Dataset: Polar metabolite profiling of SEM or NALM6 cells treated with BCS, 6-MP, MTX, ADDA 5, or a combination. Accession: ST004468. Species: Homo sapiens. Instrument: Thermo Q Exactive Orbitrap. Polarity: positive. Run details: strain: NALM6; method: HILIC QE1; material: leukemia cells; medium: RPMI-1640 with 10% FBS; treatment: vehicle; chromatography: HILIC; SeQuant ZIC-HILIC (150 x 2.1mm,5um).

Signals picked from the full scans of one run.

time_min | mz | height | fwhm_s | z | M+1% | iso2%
11.85 | 407.043 | 8.5e4 | 13 | - | - | -
11.85 | 480.098 | 8.4e4 | 18 | - | - | -
11.85 | 407.985 | 5.5e4 | 21 | - | - | -
11.85 | 158.165 | 5.3e4 | 16 | - | - | -
11.85 | 360.055 | 3.4e4 | 13 | - | - | -
11.85 | 712.219 | 3.3e4 | 8 | - | - | -
11.87 | 402.087 | 1.1e5 | 16 | - | - | -
11.87 | 621.318 | 4.8e4 | 16 | - | - | -
11.87 | 463.071 | 3.5e4 | 13 | - | - | -
11.90 | 710.363 | 3.8e4 | 15 | - | - | -
11.96 | 710.221 | 1.0e5 | 31 | - | - | -
11.98 | 278.087 | 9.4e4 | 8 | - | - | -
11.98 | 216.086 | 8.3e4 | 10 | - | - | -
11.98 | 296.097 | 8.0e4 | 18 | - | - | -
11.98 | 191.066 | 6.7e4 | 8 | - | - | -
11.98 | 169.977 | 6.5e4 | 15 | - | - | -
11.98 | 189.159 | 6.2e4 | 25 | - | - | -
11.98 | 157.060 | 5.7e4 | 11 | - | - | -
11.98 | 231.097 | 5.7e4 | 11 | - | - | -
11.98 | 249.108 | 5.3e4 | 11 | - | - | -
11.98 | 319.076 | 4.4e4 | 10 | - | - | -
11.98 | 168.069 | 4.4e4 | 28 | - | - | -
11.98 | 181.014 | 3.3e4 | 28 | - | - | -
12.01 | 424.101 | 6.9e4 | 10 | - | - | -
12.01 | 333.092 | 5.0e4 | 15 | - | - | -
12.04 | 125.084 | 2.9e5 | 8 | - | - | -
12.09 | 369.249 | 1.0e5 | 33 | - | - | -
12.09 | 133.097 | 9.3e4 | 10 | - | - | -
12.09 | 334.076 | 7.1e4 | 15 | - | - | -
12.09 | 712.218 | 5.2e4 | 10 | - | - | -
12.09 | 162.961 | 4.7e4 | 30 | - | - | -
12.15 | 621.442 | 4.0e4 | 20 | - | - | -
12.15 | 536.006 | 3.7e4 | 18 | - | - | -
12.17 | 85.076 | 5.4e4 | 10 | - | - | -
12.17 | 139.988 | 5.1e4 | 25 | - | - | -
12.20 | 99.079 | 6.8e5 | 8 | 1 | 6 | -
12.20 | 125.084 | 4.5e5 | 20 | 1 | 6 | -
12.20 | 198.017 | 3.2e4 | 35 | - | - | -
12.28 | 136.062 | 6.9e5 | 21 | - | - | -
12.28 | 363.055 | 5.8e5 | 13 | 1 | 16 | -
12.28 | 523.997 | 4.4e5 | 13 | 1 | 12 | -
12.28 | 385.037 | 3.5e5 | 13 | 1 | 15 | -
12.28 | 408.113 | 2.4e5 | 10 | 1 | 17 | -
12.28 | 380.082 | 1.7e5 | 13 | 1 | 16 | -
12.28 | 401.011 | 1.2e5 | 13 | - | - | -
12.28 | 345.045 | 1.1e5 | 10 | 1 | 22 | -
12.28 | 386.071 | 5.3e4 | 16 | - | - | -
12.28 | 545.979 | 4.7e4 | 15 | - | - | -
12.28 | 828.423 | 4.5e4 | 16 | - | - | -
12.28 | 358.076 | 4.1e4 | 10 | - | - | -
12.34 | 99.079 | 3.9e5 | 5 | - | - | -
12.37 | 347.072 | 9.5e4 | 16 | - | - | -
12.37 | 124.050 | 9.3e4 | 16 | - | - | -
12.37 | 152.056 | 5.8e4 | 41 | - | - | -
12.37 | 124.102 | 3.4e4 | 7 | - | - | -
12.39 | 104.107 | 8.4e4 | 7 | - | - | -
12.39 | 563.977 | 3.2e4 | 18 | - | - | -
12.48 | 147.076 | 2.7e5 | 7 | - | - | -
12.48 | 149.064 | 4.6e4 | 11 | - | - | -
12.48 | 258.110 | 4.5e4 | 13 | - | - | -
12.50 | 144.102 | 4.1e4 | 31 | - | - | -
12.53 | 119.085 | 5.5e4 | 7 | - | - | -
12.56 | 161.128 | 6.4e4 | 28 | - | - | -
12.56 | 366.066 | 6.3e4 | 25 | - | - | -
12.56 | 124.124 | 4.7e4 | 8 | - | - | -
12.56 | 371.021 | 3.7e4 | 16 | - | - | -
12.59 | 302.244 | 3.7e4 | 53 | - | - | -
12.72 | 98.071 | 7.3e5 | 8 | - | - | -
12.75 | 147.076 | 4.2e5 | 7 | - | - | -
12.75 | 76.039 | 1.2e5 | 15 | - | - | -
12.75 | 101.071 | 9.4e4 | 18 | - | - | -
12.75 | 119.085 | 8.8e4 | 28 | - | - | -
12.75 | 124.123 | 6.1e4 | 10 | - | - | -
12.78 | 75.055 | 1.7e5 | 15 | - | - | -
12.78 | 444.031 | 3.2e4 | 13 | - | - | -
12.80 | 127.050 | 5.2e4 | 26 | - | - | -
12.83 | 136.062 | 6.8e5 | 31 | - | - | -
12.83 | 99.079 | 6.2e5 | 15 | 1 | 4 | -
12.83 | 100.063 | 4.0e5 | 12 | - | - | -
12.83 | 130.050 | 2.5e5 | 15 | - | - | -
12.83 | 102.055 | 2.2e5 | 15 | - | - | -
12.83 | 124.083 | 2.1e5 | 15 | - | - | -
12.83 | 112.039 | 1.9e5 | 16 | - | - | -
12.83 | 88.076 | 1.7e5 | 15 | - | - | -
12.83 | 85.040 | 1.6e5 | 18 | - | - | -
12.83 | 111.055 | 1.5e5 | 15 | - | - | -
12.83 | 72.068 | 1.2e5 | 23 | - | - | -
12.83 | 114.066 | 1.1e5 | 16 | - | - | -
12.83 | 74.060 | 7.7e4 | 16 | - | - | -
12.83 | 112.050 | 7.0e4 | 15 | - | - | -
12.83 | 79.021 | 5.8e4 | 18 | - | - | -
12.83 | 445.977 | 5.6e4 | 15 | - | - | -
12.83 | 149.082 | 4.5e4 | 23 | - | - | -
12.83 | 131.085 | 4.2e4 | 15 | - | - | -
12.83 | 234.077 | 4.1e4 | 15 | - | - | -
12.83 | 329.061 | 3.2e4 | 12 | - | - | -
12.83 | 234.982 | 3.0e4 | 7 | - | - | -
12.86 | 125.084 | 3.1e5 | 18 | 1 | 6 | -
12.86 | 124.082 | 2.0e5 | 28 | - | - | -
12.86 | 81.045 | 5.9e4 | 15 | - | - | -
